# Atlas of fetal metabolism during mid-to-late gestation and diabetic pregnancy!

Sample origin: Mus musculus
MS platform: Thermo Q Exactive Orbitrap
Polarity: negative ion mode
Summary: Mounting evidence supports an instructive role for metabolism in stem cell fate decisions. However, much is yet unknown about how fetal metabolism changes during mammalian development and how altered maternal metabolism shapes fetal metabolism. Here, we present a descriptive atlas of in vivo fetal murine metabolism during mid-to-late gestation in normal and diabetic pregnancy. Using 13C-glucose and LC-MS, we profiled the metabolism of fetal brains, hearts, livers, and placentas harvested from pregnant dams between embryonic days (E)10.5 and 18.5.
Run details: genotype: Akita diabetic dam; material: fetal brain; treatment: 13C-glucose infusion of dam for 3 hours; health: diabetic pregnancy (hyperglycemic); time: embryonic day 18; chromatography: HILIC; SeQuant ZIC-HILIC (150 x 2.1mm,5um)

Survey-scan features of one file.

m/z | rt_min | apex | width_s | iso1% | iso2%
144.0044 | 8.41 | 2.7e4 | 21 | - | -
226.0281 | 8.41 | 2.4e4 | 15 | - | -
425.0352 | 8.41 | 2.4e4 | 13 | - | -
208.9955 | 8.41 | 2.2e4 | 12 | - | -
192.0159 | 8.46 | 2.1e5 | 16 | - | -
533.0618 | 8.46 | 1.7e5 | 12 | 36 | -
258.0365 | 8.46 | 1.7e5 | 22 | - | -
628.0520 | 8.46 | 1.1e5 | 19 | - | -
189.0495 | 8.46 | 6.0e4 | 19 | - | -
147.0082 | 8.46 | 5.2e4 | 40 | - | -
326.0361 | 8.46 | 4.6e4 | 22 | - | -
120.9788 | 8.46 | 4.5e4 | 16 | - | -
111.0180 | 8.46 | 4.0e4 | 50 | - | -
313.0017 | 8.46 | 3.9e4 | 31 | - | -
598.0313 | 8.46 | 3.9e4 | 12 | - | -
362.0291 | 8.46 | 3.8e4 | 16 | - | -
172.9560 | 8.46 | 3.3e4 | 40 | - | -
178.0699 | 8.46 | 2.6e4 | 15 | - | -
280.0207 | 8.46 | 2.4e4 | 16 | - | -
328.0428 | 8.46 | 2.4e4 | 12 | - | -
294.9913 | 8.46 | 2.2e4 | 13 | - | -
399.0391 | 8.46 | 1.9e4 | 16 | - | -
126.0288 | 8.46 | 1.9e4 | 53 | - | -
131.0693 | 8.46 | 1.8e4 | 40 | - | -
253.0481 | 8.51 | 2.2e5 | 25 | - | -
298.0215 | 8.51 | 2.0e5 | 22 | - | -
361.0152 | 8.51 | 1.8e5 | 15 | 28 | -
379.0257 | 8.51 | 1.6e5 | 16 | - | -
637.0535 | 8.51 | 1.6e5 | 12 | - | -
448.0009 | 8.51 | 1.5e5 | 12 | - | -
316.0318 | 8.51 | 1.5e5 | 22 | - | -
171.0391 | 8.51 | 1.4e5 | 22 | - | -
853.0450 | 8.51 | 1.2e5 | 12 | - | -
166.0124 | 8.51 | 8.2e4 | 25 | - | -
182.9892 | 8.51 | 8.1e4 | 81 | - | -
503.9957 | 8.51 | 7.8e4 | 15 | - | -
616.1448 | 8.51 | 5.3e4 | 19 | - | -
305.5412 | 8.51 | 4.4e4 | 19 | - | -
191.9952 | 8.51 | 3.7e4 | 22 | - | -
191.0473 | 8.51 | 3.6e4 | 28 | - | -
319.0409 | 8.51 | 3.0e4 | 12 | - | -
186.1116 | 8.51 | 2.7e4 | 53 | - | -
182.9730 | 8.51 | 2.7e4 | 18 | - | -
129.0328 | 8.51 | 2.1e4 | 28 | - | -
236.1716 | 8.51 | 2.0e4 | 28 | - | -
278.2471 | 8.51 | 1.4e4 | 31 | - | -
168.9887 | 8.56 | 1.9e5 | 15 | - | -
150.0378 | 8.56 | 1.5e5 | 22 | - | -
290.9656 | 8.56 | 1.4e5 | 22 | - | -
430.0324 | 8.56 | 1.2e5 | 22 | - | -
304.0359 | 8.56 | 1.1e5 | 15 | 46 | -
73.0277 | 8.56 | 1.1e5 | 25 | - | -
431.0353 | 8.56 | 9.8e4 | 22 | - | -
447.9874 | 8.56 | 8.5e4 | 22 | 31 | -
589.0214 | 8.56 | 7.3e4 | 19 | - | -
151.0410 | 8.56 | 5.5e4 | 12 | - | -
202.0700 | 8.56 | 4.4e4 | 31 | - | -
275.0430 | 8.56 | 4.1e4 | 15 | - | -
74.0310 | 8.56 | 3.8e4 | 15 | - | -
106.5053 | 8.56 | 3.3e4 | 19 | - | -
339.0545 | 8.56 | 3.2e4 | 19 | - | -
400.0524 | 8.56 | 2.9e4 | 15 | - | -
312.0234 | 8.56 | 2.8e4 | 12 | - | -
100.0102 | 8.56 | 2.8e4 | 12 | - | -
224.0809 | 8.56 | 2.6e4 | 40 | - | -
184.9876 | 8.56 | 2.5e4 | 34 | - | -
75.0344 | 8.56 | 2.5e4 | 12 | - | -
105.9340 | 8.56 | 2.4e4 | 43 | - | -
86.0229 | 8.56 | 1.9e4 | 56 | - | -
166.0641 | 8.56 | 1.8e4 | 37 | - | -
193.0260 | 8.61 | 2.2e5 | 31 | - | -
708.0552 | 8.61 | 2.0e5 | 19 | 19 | -
243.0255 | 8.61 | 1.4e5 | 19 | - | -
113.0417 | 8.61 | 1.3e5 | 31 | - | -
398.1273 | 8.61 | 1.2e5 | 22 | - | -
351.0447 | 8.61 | 1.2e5 | 15 | - | -
464.0441 | 8.61 | 1.1e5 | 19 | - | -
212.5053 | 8.61 | 9.9e4 | 22 | - | -
114.0451 | 8.61 | 9.8e4 | 25 | - | -
131.0240 | 8.61 | 5.1e4 | 25 | - | -
730.0360 | 8.61 | 4.6e4 | 19 | - | -
146.0260 | 8.61 | 4.4e4 | 22 | - | -
164.9531 | 8.61 | 2.8e4 | 46 | - | -
286.0313 | 8.61 | 2.7e4 | 22 | - | -
184.9333 | 8.61 | 1.9e4 | 22 | - | -
236.9957 | 8.61 | 1.8e4 | 15 | - | -
139.9967 | 8.67 | 1.7e5 | 12 | - | -
849.0735 | 8.67 | 1.5e5 | 16 | - | -
140.0320 | 8.67 | 1.3e5 | 19 | - | -
140.0013 | 8.67 | 1.3e5 | 19 | - | -
139.9865 | 8.67 | 9.0e4 | 12 | - | -
990.0910 | 8.67 | 7.7e4 | 16 | - | -
140.0533 | 8.67 | 6.9e4 | 9 | - | -
323.0750 | 8.67 | 6.5e4 | 25 | - | -
78.9493 | 8.67 | 3.7e4 | 12 | - | -
871.0530 | 8.67 | 3.5e4 | 16 | - | -
464.0934 | 8.67 | 3.2e4 | 16 | - | -
539.1453 | 8.67 | 3.1e4 | 12 | - | -
182.9782 | 8.67 | 3.0e4 | 43 | - | -
136.9893 | 8.67 | 2.7e4 | 19 | - | -
118.9966 | 8.67 | 2.7e4 | 31 | - | -
192.0116 | 8.67 | 2.4e4 | 19 | - | -
135.0225 | 8.67 | 2.3e4 | 16 | - | -
332.0366 | 8.67 | 2.3e4 | 16 | - | -
205.1577 | 8.67 | 2.0e4 | 28 | - | -
182.9488 | 8.67 | 1.9e4 | 25 | - | -
293.1739 | 8.67 | 1.7e4 | 25 | - | -
141.0068 | 8.72 | 1.8e5 | 22 | - | -
219.9760 | 8.72 | 1.6e5 | 31 | - | -
986.1195 | 8.72 | 1.5e5 | 12 | - | -
726.0652 | 8.72 | 8.2e4 | 12 | - | -
233.0759 | 8.72 | 7.8e4 | 37 | - | -
180.0023 | 8.72 | 6.4e4 | 22 | - | -
260.0869 | 8.72 | 6.3e4 | 31 | - | -
223.9920 | 8.72 | 6.2e4 | 22 | - | -
467.0870 | 8.72 | 5.8e4 | 16 | - | -
447.0920 | 8.72 | 5.5e4 | 25 | - | -
195.9672 | 8.72 | 4.2e4 | 19 | - | -
276.0816 | 8.72 | 4.1e4 | 19 | - | -
295.0789 | 8.72 | 4.1e4 | 19 | - | -
464.0020 | 8.72 | 3.2e4 | 12 | - | -
182.9452 | 8.72 | 2.9e4 | 19 | - | -
254.0513 | 8.72 | 2.9e4 | 28 | - | -
238.1064 | 8.72 | 2.5e4 | 44 | - | -
350.0468 | 8.72 | 2.4e4 | 22 | - | -
307.1488 | 8.72 | 2.1e4 | 12 | - | -
122.0309 | 8.72 | 1.9e4 | 28 | - | -
318.9753 | 8.72 | 1.8e4 | 12 | - | -
177.9655 | 8.72 | 1.7e4 | 19 | - | -
110.0228 | 8.72 | 1.7e4 | 53 | - | -
444.0285 | 8.77 | 2.0e5 | 19 | - | -
102.0258 | 8.77 | 1.5e5 | 19 | - | -
340.9948 | 8.77 | 1.2e5 | 16 | - | -
351.0969 | 8.77 | 1.1e5 | 25 | - | -
585.0479 | 8.77 | 1.1e5 | 16 | - | -
167.9951 | 8.77 | 7.3e4 | 19 | - | -
140.0180 | 8.77 | 7.1e4 | 22 | - | -
139.9662 | 8.77 | 5.5e4 | 22 | - | -
179.9896 | 8.77 | 5.3e4 | 22 | - | -
201.0495 | 8.77 | 5.2e4 | 16 | - | -
867.0819 | 8.77 | 5.2e4 | 12 | - | -
231.0253 | 8.77 | 4.0e4 | 19 | - | -
160.0228 | 8.77 | 3.4e4 | 28 | - | -
172.0231 | 8.77 | 3.1e4 | 25 | - | -
264.0341 | 8.77 | 2.5e4 | 12 | - | -
492.1145 | 8.77 | 2.4e4 | 19 | - | -
117.0537 | 8.77 | 1.8e4 | 19 | - | -
166.0420 | 8.77 | 1.6e4 | 16 | - | -
148.0222 | 8.82 | 1.7e5 | 16 | - | -
407.1040 | 8.82 | 1.5e5 | 13 | - | -
219.0600 | 8.82 | 1.3e5 | 19 | - | -
217.9869 | 8.82 | 1.1e5 | 25 | - | -
362.0766 | 8.82 | 9.9e4 | 16 | - | -
103.0292 | 8.82 | 8.5e4 | 16 | - | -
246.0711 | 8.82 | 7.6e4 | 19 | - | -
303.0922 | 8.82 | 7.4e4 | 19 | - | -
149.0255 | 8.82 | 6.7e4 | 16 | - | -
80.9632 | 8.82 | 5.1e4 | 22 | - | -
161.0069 | 8.82 | 2.8e4 | 37 | - | -
295.9641 | 8.82 | 2.7e4 | 16 | - | -
379.0049 | 8.88 | 2.2e5 | 15 | - | -
400.9865 | 8.88 | 1.3e5 | 15 | - | -
520.0227 | 8.88 | 1.0e5 | 13 | - | -
297.9531 | 8.88 | 9.6e4 | 12 | - | -
463.0602 | 8.88 | 5.7e4 | 13 | - | -
274.1389 | 8.88 | 4.2e4 | 22 | - | -
448.1095 | 8.88 | 2.6e4 | 31 | - | -
319.0343 | 8.93 | 1.5e5 | 15 | - | -
364.0623 | 8.93 | 1.4e5 | 15 | - | -
103.0017 | 8.93 | 1.4e5 | 25 | - | -
476.9807 | 8.93 | 1.2e5 | 12 | - | -
617.9991 | 8.93 | 1.2e5 | 12 | - | -
336.0672 | 8.93 | 8.9e4 | 15 | - | -
194.9947 | 8.93 | 8.4e4 | 22 | - | -
240.0163 | 8.93 | 6.8e4 | 28 | - | -
232.0199 | 8.93 | 3.2e4 | 19 | - | -
326.9862 | 8.98 | 2.1e5 | 15 | - | -
397.0763 | 8.98 | 1.7e5 | 22 | - | -
259.9687 | 8.98 | 1.6e5 | 22 | - | -
291.0101 | 8.98 | 1.4e5 | 15 | - | -
96.9640 | 8.98 | 1.3e5 | 19 | - | -
420.0183 | 8.98 | 1.2e5 | 15 | - | -
287.9927 | 8.98 | 1.1e5 | 12 | - | -
574.9569 | 8.98 | 1.1e5 | 15 | - | -
203.0651 | 8.98 | 9.5e4 | 19 | - | -
503.1578 | 8.98 | 9.5e4 | 28 | - | -
672.9332 | 8.98 | 8.7e4 | 15 | - | -
335.0988 | 8.98 | 7.5e4 | 25 | - | -
445.0150 | 8.98 | 6.9e4 | 15 | - | -
96.9629 | 8.98 | 6.8e4 | 22 | - | -
270.9840 | 8.98 | 6.2e4 | 22 | - | -
400.0383 | 8.98 | 5.5e4 | 25 | - | -
379.0657 | 8.98 | 5.4e4 | 19 | - | -
435.0508 | 8.98 | 4.3e4 | 18 | - | -
440.0306 | 8.98 | 4.1e4 | 12 | - | -
272.9996 | 8.98 | 4.1e4 | 22 | - | -
342.0542 | 8.98 | 4.1e4 | 28 | - | -
396.0794 | 8.98 | 4.0e4 | 28 | - | -
210.0058 | 8.98 | 4.0e4 | 22 | - | -
377.9190 | 8.98 | 3.9e4 | 12 | - | -
325.1818 | 8.98 | 3.4e4 | 56 | - | -
260.1232 | 8.98 | 3.2e4 | 15 | - | -
387.1144 | 9.03 | 1.9e5 | 22 | - | -
523.9945 | 9.03 | 1.9e5 | 22 | - | -
357.9447 | 9.03 | 1.9e5 | 22 | - | -
433.9391 | 9.03 | 1.7e5 | 19 | - | -
122.9048 | 9.03 | 1.6e5 | 22 | - | -
163.0227 | 9.03 | 1.3e5 | 25 | - | -
455.9212 | 9.03 | 1.1e5 | 25 | - | -
336.8684 | 9.03 | 1.1e5 | 15 | - | -
531.9147 | 9.03 | 9.6e4 | 22 | - | -
280.0111 | 9.03 | 9.5e4 | 25 | - | -
261.0358 | 9.03 | 7.2e4 | 15 | - | -
694.9153 | 9.03 | 7.1e4 | 15 | - | -
318.8580 | 9.03 | 6.6e4 | 15 | - | -
135.0440 | 9.03 | 5.9e4 | 50 | - | -
601.1335 | 9.03 | 5.8e4 | 12 | - | -
553.8974 | 9.03 | 5.7e4 | 15 | - | -
232.9775 | 9.03 | 4.8e4 | 53 | - | -
268.9813 | 9.03 | 4.6e4 | 15 | - | -
400.9439 | 9.03 | 2.6e4 | 15 | - | -
449.0734 | 9.03 | 2.4e4 | 12 | - | -
98.9719 | 9.08 | 1.9e5 | 22 | - | -
264.0375 | 9.08 | 1.8e5 | 25 | - | -
366.1059 | 9.08 | 1.6e5 | 18 | - | -
135.9430 | 9.08 | 1.5e5 | 25 | - | -
609.0603 | 9.08 | 1.2e5 | 15 | - | -
398.9526 | 9.08 | 1.1e5 | 22 | - | -
255.9107 | 9.08 | 1.1e5 | 25 | - | -
314.8779 | 9.08 | 9.3e4 | 31 | - | -
543.0261 | 9.08 | 9.2e4 | 15 | - | -
239.0751 | 9.08 | 8.7e4 | 18 | - | -
206.0648 | 9.08 | 8.1e4 | 18 | - | -
432.8530 | 9.08 | 8.1e4 | 21 | - | -
382.9926 | 9.08 | 7.9e4 | 15 | - | -
362.9935 | 9.08 | 7.4e4 | 28 | - | -
375.0069 | 9.08 | 6.1e4 | 12 | - | -
137.9384 | 9.08 | 6.1e4 | 25 | - | -
232.9959 | 9.08 | 6.0e4 | 25 | - | -
219.0341 | 9.08 | 5.8e4 | 28 | - | -
235.0115 | 9.08 | 5.7e4 | 31 | - | -
318.9861 | 9.08 | 5.6e4 | 31 | - | -
72.0153 | 9.08 | 5.6e4 | 22 | - | -
225.9829 | 9.08 | 5.6e4 | 18 | - | -
105.0174 | 9.08 | 5.3e4 | 40 | - | -
261.0054 | 9.08 | 5.0e4 | 18 | - | -
320.9782 | 9.08 | 4.5e4 | 12 | - | -
364.9822 | 9.08 | 4.4e4 | 15 | - | -
488.8729 | 9.08 | 4.1e4 | 12 | - | -
182.9947 | 9.08 | 4.0e4 | 40 | - | -
651.8740 | 9.08 | 3.0e4 | 15 | - | -
352.8874 | 9.13 | 2.2e5 | 25 | - | -
324.0708 | 9.13 | 2.1e5 | 18 | 32 | -
96.9580 | 9.13 | 2.1e5 | 22 | - | -
179.0605 | 9.13 | 2.0e5 | 22 | - | -
404.0502 | 9.13 | 2.0e5 | 28 | - | -
275.0197 | 9.13 | 1.9e5 | 16 | - | -
230.9891 | 9.13 | 1.8e5 | 21 | - | -
276.0228 | 9.13 | 1.8e5 | 16 | - | -
201.0358 | 9.13 | 1.7e5 | 28 | - | -
355.0076 | 9.13 | 1.6e5 | 25 | - | -
362.0130 | 9.13 | 1.5e5 | 18 | - | -
308.0552 | 9.13 | 1.5e5 | 37 | - | -
238.9749 | 9.13 | 1.2e5 | 18 | - | -
96.9797 | 9.13 | 1.2e5 | 15 | - | -
414.8428 | 9.13 | 1.1e5 | 21 | - | -
272.9219 | 9.13 | 1.1e5 | 22 | - | -
479.0749 | 9.13 | 1.1e5 | 12 | - | -
96.9704 | 9.13 | 1.0e5 | 22 | - | -
225.0595 | 9.13 | 1.0e5 | 15 | - | -
416.9630 | 9.13 | 1.0e5 | 18 | - | -
182.9341 | 9.13 | 8.8e4 | 84 | - | -
125.0224 | 9.13 | 8.7e4 | 22 | - | -
176.9070 | 9.13 | 8.6e4 | 12 | - | -
176.9255 | 9.13 | 8.0e4 | 15 | - | -
277.0436 | 9.13 | 7.8e4 | 18 | - | -
256.9080 | 9.13 | 7.4e4 | 22 | - | -
457.9824 | 9.13 | 7.0e4 | 18 | - | -
300.9762 | 9.13 | 6.7e4 | 15 | - | -
192.0491 | 9.13 | 6.6e4 | 16 | - | -
141.0171 | 9.13 | 6.6e4 | 18 | - | -
196.8927 | 9.13 | 6.1e4 | 28 | - | -
311.1664 | 9.13 | 5.9e4 | 37 | - | -
256.9154 | 9.13 | 5.7e4 | 18 | - | -
738.9786 | 9.13 | 5.6e4 | 16 | - | -
96.9931 | 9.13 | 5.6e4 | 19 | - | -
496.9283 | 9.13 | 5.6e4 | 18 | - | -
175.9445 | 9.13 | 5.6e4 | 18 | - | -
239.9782 | 9.13 | 5.4e4 | 18 | - | -
252.0370 | 9.13 | 4.2e4 | 34 | - | -
234.9116 | 9.13 | 4.0e4 | 28 | - | -
283.0278 | 9.13 | 3.9e4 | 31 | - | -
156.9341 | 9.13 | 3.1e4 | 18 | - | -
330.8770 | 9.13 | 3.1e4 | 22 | - | -
565.0080 | 9.13 | 3.0e4 | 12 | - | -
298.9997 | 9.13 | 2.4e4 | 22 | - | -
392.0237 | 9.18 | 2.2e5 | 16 | - | -
179.0296 | 9.18 | 1.8e5 | 25 | - | -
134.0321 | 9.18 | 1.7e5 | 22 | - | -
396.9885 | 9.18 | 1.6e5 | 28 | - | -
295.0508 | 9.18 | 1.5e5 | 19 | - | -
135.0348 | 9.18 | 1.4e5 | 31 | - | -
393.0270 | 9.18 | 1.2e5 | 16 | - | -
132.9905 | 9.18 | 1.1e5 | 12 | - | -
296.0540 | 9.18 | 1.1e5 | 16 | - | -
439.0821 | 9.18 | 1.0e5 | 16 | - | -
133.0189 | 9.18 | 1.0e5 | 21 | - | -
135.0029 | 9.18 | 9.3e4 | 22 | - | -
316.9515 | 9.18 | 8.9e4 | 22 | 34 | -
512.8185 | 9.18 | 8.8e4 | 21 | - | -
231.9924 | 9.18 | 8.7e4 | 24 | - | -
269.9756 | 9.18 | 7.4e4 | 12 | - | -
179.0211 | 9.18 | 7.4e4 | 22 | - | -
139.0049 | 9.18 | 6.7e4 | 28 | - | -
198.9157 | 9.18 | 6.3e4 | 31 | - | -
412.8664 | 9.18 | 6.0e4 | 22 | - | -
119.0150 | 9.18 | 5.9e4 | 25 | - | -
133.0210 | 9.18 | 5.8e4 | 21 | - | -
378.9784 | 9.18 | 5.7e4 | 22 | - | -
460.9928 | 9.18 | 5.6e4 | 18 | - | -
519.0476 | 9.18 | 5.4e4 | 18 | - | -
133.9944 | 9.18 | 5.1e4 | 18 | - | -
132.9710 | 9.18 | 4.9e4 | 22 | - | -
276.9685 | 9.18 | 4.7e4 | 15 | - | -
179.0726 | 9.18 | 4.4e4 | 21 | - | -
488.9962 | 9.18 | 4.4e4 | 12 | - | -
374.9446 | 9.18 | 4.4e4 | 12 | - | -
176.9101 | 9.18 | 4.2e4 | 15 | - | -
245.0258 | 9.18 | 4.2e4 | 28 | - | -
72.9912 | 9.18 | 4.0e4 | 34 | - | -
336.9974 | 9.18 | 3.2e4 | 24 | - | -
166.0485 | 9.18 | 2.8e4 | 25 | - | -
143.0328 | 9.18 | 2.6e4 | 34 | - | -
96.9818 | 9.18 | 2.5e4 | 22 | - | -
133.0301 | 9.24 | 2.2e5 | 22 | - | -
171.9987 | 9.24 | 2.0e5 | 15 | - | -
266.9657 | 9.24 | 1.6e5 | 19 | - | -
417.0174 | 9.24 | 1.3e5 | 15 | 31 | -
484.9829 | 9.24 | 1.3e5 | 16 | 49 | -
133.9995 | 9.24 | 1.2e5 | 22 | - | -
349.0190 | 9.24 | 1.2e5 | 22 | - | -
133.0226 | 9.24 | 8.5e4 | 22 | - | -
252.9223 | 9.24 | 6.8e4 | 34 | - | -
133.0041 | 9.24 | 6.2e4 | 31 | - | -
446.9732 | 9.24 | 6.1e4 | 9 | - | -
350.0222 | 9.24 | 6.1e4 | 25 | - | -
504.0071 | 9.24 | 4.5e4 | 22 | - | -
394.8432 | 9.24 | 4.4e4 | 22 | - | -
550.0617 | 9.24 | 4.1e4 | 12 | - | -
480.9792 | 9.24 | 4.0e4 | 12 | - | -
574.9299 | 9.24 | 3.3e4 | 12 | - | -
394.0644 | 9.29 | 1.7e5 | 34 | - | -
535.0327 | 9.29 | 1.4e5 | 15 | - | -
377.0098 | 9.29 | 1.3e5 | 15 | - | -
336.8845 | 9.29 | 6.7e4 | 25 | - | -
406.0300 | 9.29 | 5.5e4 | 34 | - | -
322.0510 | 9.29 | 5.4e4 | 19 | - | -
312.9751 | 9.29 | 4.8e4 | 22 | - | -
418.9703 | 9.29 | 4.8e4 | 25 | - | -
475.0263 | 9.29 | 4.3e4 | 22 | - | -
351.0258 | 9.29 | 4.3e4 | 12 | - | -
324.0579 | 9.29 | 4.1e4 | 12 | - | -
325.0614 | 9.29 | 4.1e4 | 15 | - | -
258.0364 | 9.29 | 2.9e4 | 28 | - | -
411.9924 | 9.34 | 2.0e5 | 19 | - | -
242.0320 | 9.34 | 1.4e5 | 22 | - | -
497.0509 | 9.34 | 7.1e4 | 19 | 46 | -
182.9705 | 9.34 | 6.7e4 | 72 | - | -
290.1166 | 9.34 | 6.0e4 | 16 | - | -
380.0199 | 9.34 | 4.9e4 | 16 | - | -
386.0132 | 9.34 | 3.7e4 | 12 | - | -
423.0192 | 9.39 | 2.1e5 | 12 | - | -
289.1133 | 9.39 | 1.3e5 | 16 | - | -
346.9450 | 9.39 | 8.0e4 | 28 | - | -
390.9516 | 9.39 | 6.1e4 | 22 | - | -
283.0214 | 9.39 | 6.0e4 | 19 | - | -
328.9347 | 9.39 | 5.5e4 | 22 | - | -
379.0158 | 9.39 | 5.5e4 | 25 | - | -
422.0225 | 9.39 | 5.5e4 | 12 | - | -
206.9809 | 9.39 | 4.9e4 | 19 | - | -
307.1489 | 9.39 | 4.4e4 | 22 | - | -
523.0532 | 9.39 | 4.4e4 | 13 | - | -
426.9107 | 9.39 | 4.3e4 | 16 | - | -
304.9798 | 9.39 | 3.9e4 | 25 | - | -
182.0107 | 9.39 | 3.9e4 | 22 | - | -
291.1200 | 9.39 | 3.7e4 | 12 | - | -
364.9550 | 9.39 | 2.6e4 | 13 | - | -
228.9946 | 9.39 | 2.4e4 | 12 | - | -
308.0803 | 9.39 | 1.8e4 | 19 | - | -
293.9670 | 9.44 | 1.9e5 | 19 | - | -
282.0182 | 9.44 | 1.4e5 | 22 | 44 | -
361.0052 | 9.44 | 9.6e4 | 13 | - | -
135.0110 | 9.44 | 7.4e4 | 47 | - | -
283.5232 | 9.44 | 6.5e4 | 19 | - | -
285.0282 | 9.44 | 3.5e4 | 16 | - | -
154.9798 | 9.44 | 3.4e4 | 19 | - | -
284.5264 | 9.44 | 3.1e4 | 16 | - | -
94.9908 | 9.44 | 3.1e4 | 65 | - | -
196.9891 | 9.44 | 2.0e4 | 13 | - | -
665.2098 | 9.49 | 1.6e5 | 25 | 23 | -
